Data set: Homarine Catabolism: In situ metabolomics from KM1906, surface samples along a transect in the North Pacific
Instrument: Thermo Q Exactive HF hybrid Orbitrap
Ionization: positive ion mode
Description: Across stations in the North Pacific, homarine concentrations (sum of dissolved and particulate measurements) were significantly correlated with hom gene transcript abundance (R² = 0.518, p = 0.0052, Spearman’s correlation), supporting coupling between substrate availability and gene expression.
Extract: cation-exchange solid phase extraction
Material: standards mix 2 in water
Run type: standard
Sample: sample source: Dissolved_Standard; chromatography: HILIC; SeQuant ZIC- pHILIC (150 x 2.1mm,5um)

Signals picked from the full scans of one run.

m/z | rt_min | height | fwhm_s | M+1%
527.996 | 12.59 | 3.0e4 | 21 | -
421.020 | 12.59 | 3.0e4 | 11 | -
318.981 | 12.59 | 2.0e4 | 17 | -
450.019 | 12.60 | 1.7e5 | 18 | -
86.061 | 12.60 | 1.2e5 | 251 | -
316.034 | 12.60 | 9.4e4 | 13 | -
534.111 | 12.60 | 6.4e4 | 9 | -
556.092 | 12.60 | 5.7e4 | 14 | -
204.024 | 12.60 | 5.4e4 | 16 | -
105.104 | 12.60 | 3.0e4 | 16 | -
557.087 | 12.60 | 2.7e4 | 14 | -
265.177 | 12.60 | 2.1e4 | 40 | -
163.060 | 12.62 | 8.5e4 | 22 | -
506.014 | 12.62 | 5.5e4 | 16 | -
393.034 | 12.62 | 5.0e4 | 12 | -
415.016 | 12.62 | 4.7e4 | 14 | -
529.155 | 12.62 | 4.6e4 | 12 | -
300.056 | 12.62 | 4.4e4 | 12 | -
404.176 | 12.62 | 3.6e4 | 30 | -
77.039 | 12.62 | 3.6e4 | 11 | -
354.099 | 12.62 | 2.8e4 | 34 | -
239.034 | 12.63 | 8.4e4 | 21 | -
176.961 | 12.63 | 7.3e4 | 17 | -
368.005 | 12.63 | 2.2e4 | 9 | -
186.076 | 12.65 | 6.3e4 | 12 | -
674.035 | 12.65 | 5.9e4 | 18 | -
708.048 | 12.65 | 4.8e4 | 15 | -
331.136 | 12.65 | 3.8e4 | 9 | -
512.128 | 12.65 | 3.1e4 | 13 | -
332.996 | 12.65 | 3.0e4 | 13 | -
368.192 | 12.65 | 2.8e4 | 9 | -
354.051 | 12.65 | 2.6e4 | 35 | -
103.087 | 12.65 | 2.2e4 | 110 | -
172.133 | 12.65 | 2.0e4 | 8 | -
171.005 | 12.66 | 1.3e5 | 14 | -
653.056 | 12.66 | 6.2e4 | 13 | -
345.116 | 12.66 | 4.9e4 | 12 | -
426.991 | 12.66 | 4.8e4 | 14 | -
800.072 | 12.66 | 4.6e4 | 10 | -
422.036 | 12.66 | 3.8e4 | 13 | -
144.066 | 12.66 | 3.8e4 | 10 | -
405.009 | 12.66 | 3.4e4 | 13 | -
295.115 | 12.66 | 3.4e4 | 11 | -
822.053 | 12.66 | 2.8e4 | 13 | -
348.942 | 12.66 | 2.2e4 | 15 | -
179.064 | 12.66 | 2.1e4 | 35 | -
101.060 | 12.66 | 2.0e4 | 25 | -
96.045 | 12.68 | 6.1e4 | 26 | -
777.093 | 12.68 | 2.8e4 | 10 | 71
364.160 | 12.68 | 2.3e4 | 23 | -
359.988 | 12.68 | 2.0e4 | 186 | -
204.087 | 12.69 | 1.6e5 | 13 | -
248.983 | 12.69 | 1.2e5 | 17 | -
211.038 | 12.69 | 6.5e4 | 14 | -
257.153 | 12.69 | 2.7e4 | 8 | -
308.091 | 12.69 | 2.2e4 | 36 | -
227.230 | 12.69 | 2.2e4 | 47 | -
98.060 | 12.69 | 2.0e4 | 30 | -
138.055 | 12.71 | 1.3e5 | 13 | -
361.992 | 12.71 | 5.7e4 | 13 | -
627.120 | 12.71 | 3.6e4 | 8 | -
384.967 | 12.71 | 3.1e4 | 14 | -
646.042 | 12.71 | 2.4e4 | 15 | -
653.147 | 12.71 | 2.0e4 | 12 | -
270.964 | 12.72 | 1.4e5 | 18 | -
187.038 | 12.72 | 1.3e5 | 14 | -
188.032 | 12.72 | 7.0e4 | 13 | -
340.010 | 12.72 | 5.8e4 | 10 | -
821.056 | 12.72 | 4.5e4 | 9 | -
461.951 | 12.72 | 4.1e4 | 9 | -
730.030 | 12.72 | 3.6e4 | 13 | -
105.996 | 12.72 | 3.4e4 | 15 | -
347.967 | 12.72 | 2.5e4 | 10 | -
126.002 | 12.72 | 2.5e4 | 16 | -
844.035 | 12.72 | 2.4e4 | 9 | -
91.051 | 12.72 | 2.3e4 | 93 | -
794.121 | 12.72 | 2.0e4 | 8 | -
383.974 | 12.74 | 6.5e4 | 14 | -
354.978 | 12.74 | 4.6e4 | 16 | -
799.075 | 12.74 | 4.6e4 | 13 | -
210.998 | 12.74 | 4.2e4 | 17 | -
233.020 | 12.74 | 3.9e4 | 17 | -
339.016 | 12.74 | 3.7e4 | 11 | -
405.955 | 12.74 | 3.6e4 | 15 | -
382.980 | 12.74 | 3.4e4 | 10 | -
261.016 | 12.74 | 2.7e4 | 12 | -
125.071 | 12.75 | 1.0e5 | 269 | -
292.014 | 12.75 | 7.6e4 | 269 | -
353.984 | 12.75 | 6.1e4 | 8 | -
219.989 | 12.75 | 2.8e4 | 8 | -
190.126 | 12.75 | 2.2e4 | 33 | -
304.248 | 12.75 | 2.0e4 | 6 | -
375.966 | 12.77 | 4.2e4 | 8 | -
404.962 | 12.77 | 3.8e4 | 9 | -
288.975 | 12.77 | 2.7e4 | 20 | -
259.982 | 12.77 | 2.4e4 | 10 | -
376.959 | 12.77 | 2.1e4 | 13 | -
246.098 | 12.77 | 2.0e4 | 33 | -
224.972 | 12.79 | 5.1e4 | 9 | -
230.043 | 12.79 | 4.2e4 | 20 | -
290.010 | 12.79 | 3.3e4 | 21 | -
292.946 | 12.80 | 9.7e4 | 19 | -
255.002 | 12.80 | 4.4e4 | 19 | -
229.950 | 12.80 | 3.2e4 | 17 | -
387.087 | 12.80 | 2.6e4 | 9 | -
255.996 | 12.80 | 2.3e4 | 19 | -
235.958 | 12.82 | 1.3e5 | 8 | -
290.944 | 12.82 | 2.1e4 | 9 | -
236.951 | 12.83 | 5.6e4 | 15 | -
275.950 | 12.83 | 3.7e4 | 7 | -
344.076 | 12.83 | 2.5e4 | 67 | -
157.028 | 12.85 | 2.6e4 | 83 | -
212.032 | 12.86 | 2.0e4 | 23 | -
96.958 | 12.88 | 5.7e4 | 56 | -
318.939 | 12.88 | 2.1e4 | 16 | -
252.024 | 12.89 | 4.9e4 | 13 | -
478.865 | 12.89 | 3.3e4 | 14 | -
378.862 | 12.89 | 2.7e4 | 11 | -
274.006 | 12.89 | 2.6e4 | 9 | -
274.910 | 12.91 | 2.6e4 | 10 | -
280.900 | 12.91 | 2.0e4 | 9 | -
140.959 | 12.93 | 5.1e4 | 56 | -
164.930 | 12.93 | 3.6e4 | 46 | -
97.029 | 12.94 | 1.6e5 | 5 | -
137.984 | 12.94 | 9.4e4 | 32 | -
356.880 | 12.94 | 4.8e4 | 13 | -
422.869 | 12.94 | 3.1e4 | 11 | -
136.950 | 12.94 | 3.0e4 | 50 | -
294.962 | 12.94 | 2.1e4 | 16 | -
277.098 | 12.94 | 2.1e4 | 24 | -
238.967 | 12.94 | 2.0e4 | 12 | -
234.134 | 12.96 | 2.3e4 | 70 | -
189.076 | 12.97 | 3.1e4 | 10 | -
76.076 | 12.97 | 3.1e4 | 25 | -
126.066 | 12.99 | 2.0e4 | 16 | -
174.039 | 13.00 | 2.4e4 | 44 | -
310.150 | 13.02 | 9.9e4 | 10 | -
87.045 | 13.02 | 6.8e4 | 11 | -
206.102 | 13.02 | 6.8e4 | 9 | -
293.123 | 13.02 | 2.9e4 | 11 | -
211.058 | 13.02 | 2.8e4 | 10 | -
213.016 | 13.04 | 1.1e5 | 13 | -
352.968 | 13.04 | 1.0e5 | 15 | -
248.053 | 13.04 | 9.4e4 | 15 | -
296.972 | 13.04 | 5.5e4 | 14 | -
290.993 | 13.04 | 2.4e4 | 16 | -
330.986 | 13.05 | 1.4e5 | 14 | -
231.027 | 13.05 | 5.5e4 | 12 | -
483.028 | 13.05 | 2.6e4 | 10 | -
331.079 | 13.05 | 2.1e4 | 12 | -
408.963 | 13.05 | 2.0e4 | 11 | -
85.029 | 13.07 | 1.0e5 | 5 | -
112.062 | 13.07 | 9.7e4 | 15 | -
286.071 | 13.07 | 2.8e4 | 15 | -
497.058 | 13.07 | 2.2e4 | 9 | -
290.964 | 13.07 | 2.1e4 | 14 | -
505.010 | 13.07 | 2.0e4 | 10 | -
420.332 | 13.07 | 2.0e4 | 22 | -
98.072 | 13.08 | 1.6e5 | 115 | -
513.039 | 13.08 | 5.2e4 | 10 | -
60.058 | 13.08 | 3.7e4 | 42 | -
356.041 | 13.08 | 2.6e4 | 13 | -
557.003 | 13.08 | 2.3e4 | 9 | -
176.962 | 13.10 | 1.0e5 | 16 | -
324.030 | 13.10 | 4.5e4 | 19 | -
535.021 | 13.10 | 4.4e4 | 11 | -
306.004 | 13.10 | 3.6e4 | 14 | -
309.004 | 13.10 | 2.0e4 | 14 | -
279.067 | 13.10 | 2.0e4 | 13 | -
75.056 | 13.12 | 1.5e5 | 205 | -
134.027 | 13.12 | 9.1e4 | 12 | -
543.050 | 13.12 | 4.2e4 | 9 | -
329.013 | 13.12 | 3.7e4 | 16 | -
565.031 | 13.12 | 3.6e4 | 8 | -
77.039 | 13.12 | 3.5e4 | 16 | -
254.012 | 13.12 | 3.1e4 | 14 | -
225.016 | 13.12 | 2.8e4 | 10 | -
320.975 | 13.12 | 2.8e4 | 12 | -
252.046 | 13.12 | 2.5e4 | 20 | -
536.166 | 13.12 | 2.5e4 | 38 | -
549.051 | 13.12 | 2.4e4 | 11 | -
587.013 | 13.12 | 2.3e4 | 8 | -
421.045 | 13.12 | 2.0e4 | 48 | -
326.983 | 13.13 | 1.0e5 | 16 | -
116.011 | 13.13 | 6.1e4 | 14 | -
505.087 | 13.13 | 5.0e4 | 8 | -
261.030 | 13.13 | 4.8e4 | 13 | -
302.048 | 13.13 | 4.1e4 | 15 | -
326.134 | 13.13 | 3.3e4 | 12 | -
339.014 | 13.13 | 2.8e4 | 12 | -
381.037 | 13.13 | 2.6e4 | 10 | -
298.993 | 13.13 | 2.5e4 | 10 | -
594.987 | 13.13 | 2.0e4 | 13 | -
95.050 | 13.15 | 1.5e5 | 164 | -
483.105 | 13.15 | 6.1e4 | 8 | -
180.087 | 13.15 | 4.1e4 | 13 | -
158.165 | 13.15 | 3.8e4 | 223 | -
308.106 | 13.15 | 3.7e4 | 13 | -
527.069 | 13.15 | 3.3e4 | 12 | -
404.960 | 13.15 | 3.0e4 | 16 | -
208.127 | 13.15 | 2.5e4 | 28 | -
195.122 | 13.15 | 2.1e4 | 21 | -
382.978 | 13.16 | 1.5e5 | 16 | -
289.021 | 13.16 | 1.2e5 | 20 | -
368.155 | 13.16 | 9.0e4 | 11 | 17
320.021 | 13.16 | 2.6e4 | 20 | -
301.052 | 13.16 | 2.5e4 | 10 | -
144.066 | 13.16 | 2.4e4 | 10 | -
380.192 | 13.18 | 4.7e4 | 10 | -
306.095 | 13.18 | 3.4e4 | 12 | -
322.997 | 13.18 | 3.2e4 | 11 | -
308.053 | 13.18 | 2.4e4 | 19 | -
77.039 | 13.19 | 3.7e4 | 17 | -
165.068 | 13.19 | 2.2e4 | 35 | -
84.064 | 13.21 | 9.7e4 | 28 | -
60.058 | 13.21 | 3.3e4 | 18 | -
410.165 | 13.21 | 2.5e4 | 9 | -
75.094 | 13.21 | 2.2e4 | 31 | -
315.301 | 13.21 | 2.2e4 | 34 | -
407.062 | 13.21 | 2.2e4 | 8 | -
251.985 | 13.21 | 2.0e4 | 61 | -
351.066 | 13.22 | 1.1e5 | 13 | 20
365.155 | 13.22 | 4.7e4 | 12 | -
395.030 | 13.22 | 3.3e4 | 15 | -
373.048 | 13.24 | 6.3e4 | 13 | -
278.995 | 13.27 | 3.0e4 | 32 | -
277.098 | 13.27 | 2.3e4 | 20 | -
290.123 | 13.29 | 5.7e4 | 10 | -
335.978 | 13.29 | 3.2e4 | 22 | -
120.066 | 13.29 | 2.9e4 | 13 | -
107.967 | 13.29 | 2.6e4 | 29 | -
304.900 | 13.29 | 2.4e4 | 27 | -
95.050 | 13.30 | 1.5e5 | 7 | -
98.072 | 13.30 | 1.3e5 | 15 | -
202.922 | 13.30 | 1.0e5 | 26 | -
274.910 | 13.30 | 3.7e4 | 17 | -
478.865 | 13.30 | 3.0e4 | 25 | -
186.197 | 13.30 | 2.1e4 | 58 | -
146.980 | 13.32 | 8.1e4 | 152 | -
322.910 | 13.32 | 4.8e4 | 28 | -
300.977 | 13.32 | 2.4e4 | 45 | -
316.188 | 13.32 | 2.2e4 | 15 | -
275.928 | 13.32 | 2.0e4 | 25 | -
203.956 | 13.33 | 5.9e4 | 48 | -
356.880 | 13.33 | 5.6e4 | 12 | -
186.944 | 13.33 | 4.5e4 | 43 | -
120.972 | 13.33 | 3.6e4 | 29 | -
399.891 | 13.33 | 3.6e4 | 21 | -
86.097 | 13.33 | 3.2e4 | 29 | -
400.887 | 13.35 | 1.5e5 | 20 | 24
95.050 | 13.35 | 1.4e5 | 6 | -
168.946 | 13.35 | 1.1e5 | 23 | -
396.916 | 13.35 | 8.2e4 | 29 | -
294.952 | 13.35 | 7.3e4 | 21 | -
122.006 | 13.35 | 5.5e4 | 47 | -
300.885 | 13.35 | 5.1e4 | 27 | -
382.877 | 13.35 | 3.7e4 | 23 | 25
142.948 | 13.35 | 3.0e4 | 35 | -
211.097 | 13.35 | 2.0e4 | 14 | -
78.956 | 13.37 | 3.8e4 | 54 | -
422.869 | 13.37 | 3.3e4 | 22 | -
452.881 | 13.37 | 3.2e4 | 19 | -
375.938 | 13.37 | 2.7e4 | 34 | -
202.933 | 13.37 | 2.3e4 | 22 | -
360.075 | 13.37 | 2.1e4 | 19 | -
106.972 | 13.38 | 2.3e4 | 27 | -
351.937 | 13.38 | 2.0e4 | 17 | -
144.927 | 13.40 | 1.3e5 | 35 | -
234.918 | 13.40 | 1.0e5 | 22 | -
162.929 | 13.40 | 9.3e4 | 54 | -
240.918 | 13.40 | 5.7e4 | 14 | -
296.918 | 13.40 | 2.4e4 | 17 | -
469.938 | 13.40 | 2.3e4 | 43 | -
397.915 | 13.40 | 2.0e4 | 22 | -
315.920 | 13.40 | 2.0e4 | 31 | -
278.903 | 13.41 | 1.0e5 | 31 | -
268.893 | 13.41 | 4.1e4 | 18 | -
220.925 | 13.41 | 2.7e4 | 52 | -
378.862 | 13.41 | 2.1e4 | 21 | -
279.903 | 13.41 | 2.0e4 | 24 | -
218.936 | 13.43 | 8.6e4 | 26 | -
391.961 | 13.43 | 5.0e4 | 48 | -
474.894 | 13.44 | 4.0e4 | 36 | -
84.064 | 13.47 | 9.2e4 | 197 | -
143.082 | 13.49 | 1.5e5 | 5 | -
200.982 | 13.49 | 3.9e4 | 22 | -
126.066 | 13.49 | 2.5e4 | 23 | -
423.039 | 13.51 | 2.2e4 | 17 | -
95.050 | 13.52 | 1.5e5 | 10 | -
689.004 | 13.52 | 6.2e4 | 12 | -
716.991 | 13.52 | 2.2e4 | 8 | -
591.050 | 13.54 | 3.9e4 | 14 | -
668.021 | 13.55 | 4.0e4 | 9 | -
60.058 | 13.55 | 2.9e4 | 10 | -
648.977 | 13.55 | 2.4e4 | 14 | -
426.991 | 13.57 | 8.8e4 | 13 | 14
567.062 | 13.57 | 6.6e4 | 11 | -
612.120 | 13.57 | 5.4e4 | 10 | -
605.011 | 13.57 | 4.2e4 | 13 | -
626.995 | 13.57 | 3.9e4 | 13 | -
690.006 | 13.57 | 2.0e4 | 8 | -
654.990 | 13.58 | 4.0e4 | 12 | -
634.102 | 13.58 | 2.0e4 | 11 | -
667.022 | 13.60 | 5.9e4 | 12 | -
469.115 | 13.60 | 2.6e4 | 40 | -
222.964 | 13.60 | 2.6e4 | 21 | -
644.055 | 13.60 | 2.4e4 | 14 | -
806.972 | 13.60 | 2.1e4 | 9 | -
223.977 | 13.61 | 6.3e4 | 372 | -
77.039 | 13.61 | 4.4e4 | 11 | -
551.968 | 13.61 | 4.2e4 | 12 | -
589.952 | 13.61 | 2.8e4 | 13 | -
567.932 | 13.61 | 2.6e4 | 12 | -
572.001 | 13.61 | 2.0e4 | 23 | -
148.097 | 13.61 | 2.0e4 | 94 | -
529.988 | 13.63 | 1.4e5 | 15 | -
567.970 | 13.63 | 3.2e4 | 15 | -
112.062 | 13.65 | 1.7e5 | 15 | -
97.040 | 13.65 | 5.8e4 | 19 | -
96.056 | 13.65 | 5.2e4 | 14 | -
85.051 | 13.65 | 4.3e4 | 10 | -
69.045 | 13.65 | 3.3e4 | 19 | -
97.051 | 13.65 | 2.5e4 | 30 | -
70.041 | 13.65 | 2.4e4 | 19 | -
148.112 | 13.65 | 2.2e4 | 74 | -
120.056 | 13.66 | 3.2e4 | 20 | -
84.056 | 13.66 | 3.1e4 | 14 | -
586.977 | 13.66 | 3.1e4 | 14 | -
159.022 | 13.66 | 3.0e4 | 13 | -
570.999 | 13.69 | 7.8e4 | 18 | -
551.952 | 13.69 | 2.7e4 | 12 | -
430.011 | 13.69 | 2.7e4 | 14 | -
107.061 | 13.69 | 2.1e4 | 11 | -
464.025 | 13.71 | 6.4e4 | 15 | -
486.007 | 13.71 | 2.7e4 | 15 | -
60.058 | 13.71 | 2.7e4 | 43 | -
798.981 | 13.71 | 2.7e4 | 8 | -
525.030 | 13.71 | 2.6e4 | 18 | -
408.029 | 13.72 | 1.2e5 | 13 | 12
384.403 | 13.72 | 2.5e4 | 63 | -
442.043 | 13.74 | 8.7e4 | 14 | -
727.123 | 13.75 | 2.3e4 | 7 | -
98.072 | 13.77 | 1.5e5 | 89 | -
574.002 | 13.77 | 8.1e4 | 13 | 18
295.934 | 13.77 | 4.6e4 | 19 | -
443.040 | 13.77 | 2.5e4 | 8 | -
340.348 | 13.77 | 2.2e4 | 39 | -
528.876 | 13.77 | 2.2e4 | 20 | -
212.212 | 13.78 | 3.7e4 | 90 | -
768.079 | 13.78 | 2.5e4 | 15 | -
116.053 | 13.78 | 2.1e4 | 159 | -
77.039 | 13.80 | 4.3e4 | 22 | -
318.939 | 13.80 | 2.7e4 | 22 | -
273.952 | 13.82 | 1.4e5 | 20 | -
365.069 | 13.82 | 1.4e5 | 14 | 24
284.197 | 13.82 | 6.3e4 | 36 | -
256.001 | 13.82 | 5.9e4 | 18 | -
294.900 | 13.82 | 4.1e4 | 22 | -
747.096 | 13.82 | 2.6e4 | 22 | -
597.980 | 13.82 | 2.6e4 | 9 | -
783.938 | 13.82 | 2.5e4 | 7 | -
477.108 | 13.82 | 2.2e4 | 32 | -
189.114 | 13.82 | 2.1e4 | 78 | -
434.949 | 13.82 | 2.1e4 | 12 | -
112.076 | 13.82 | 2.0e4 | 113 | -
254.908 | 13.83 | 1.5e5 | 22 | -
437.907 | 13.83 | 7.9e4 | 14 | -
308.962 | 13.83 | 6.5e4 | 18 | -
595.984 | 13.83 | 5.1e4 | 12 | -
212.941 | 13.83 | 5.0e4 | 12 | -
420.880 | 13.83 | 4.9e4 | 14 | -
575.999 | 13.83 | 3.1e4 | 13 | -
251.970 | 13.83 | 2.9e4 | 14 | -
227.970 | 13.85 | 3.9e4 | 13 | -
212.165 | 13.85 | 2.0e4 | 22 | -
210.944 | 13.86 | 1.5e5 | 15 | -
464.845 | 13.86 | 4.3e4 | 18 | -
417.922 | 13.86 | 3.7e4 | 10 | -
330.944 | 13.86 | 3.0e4 | 19 | -
466.842 | 13.86 | 3.0e4 | 17 | -
329.910 | 13.86 | 2.2e4 | 21 | -
436.845 | 13.86 | 2.0e4 | 13 | -
442.862 | 13.88 | 1.5e5 | 15 | -
75.056 | 13.88 | 1.4e5 | 21 | -
444.859 | 13.88 | 1.1e5 | 15 | -
439.904 | 13.88 | 5.4e4 | 14 | -
256.905 | 13.88 | 5.3e4 | 21 | -
223.015 | 13.88 | 3.0e4 | 14 | -
465.938 | 13.88 | 2.8e4 | 10 | -
313.983 | 13.88 | 2.7e4 | 22 | -
652.798 | 13.88 | 2.4e4 | 8 | -
520.355 | 13.88 | 2.4e4 | 13 | -
227.227 | 13.88 | 2.1e4 | 70 | -
410.970 | 13.88 | 2.1e4 | 11 | -
476.111 | 13.88 | 2.0e4 | 16 | -
205.989 | 13.89 | 4.2e4 | 14 | -
415.925 | 13.89 | 4.1e4 | 12 | -
422.878 | 13.89 | 3.4e4 | 13 | -
432.952 | 13.89 | 2.6e4 | 13 | -
446.856 | 13.89 | 2.5e4 | 12 | -
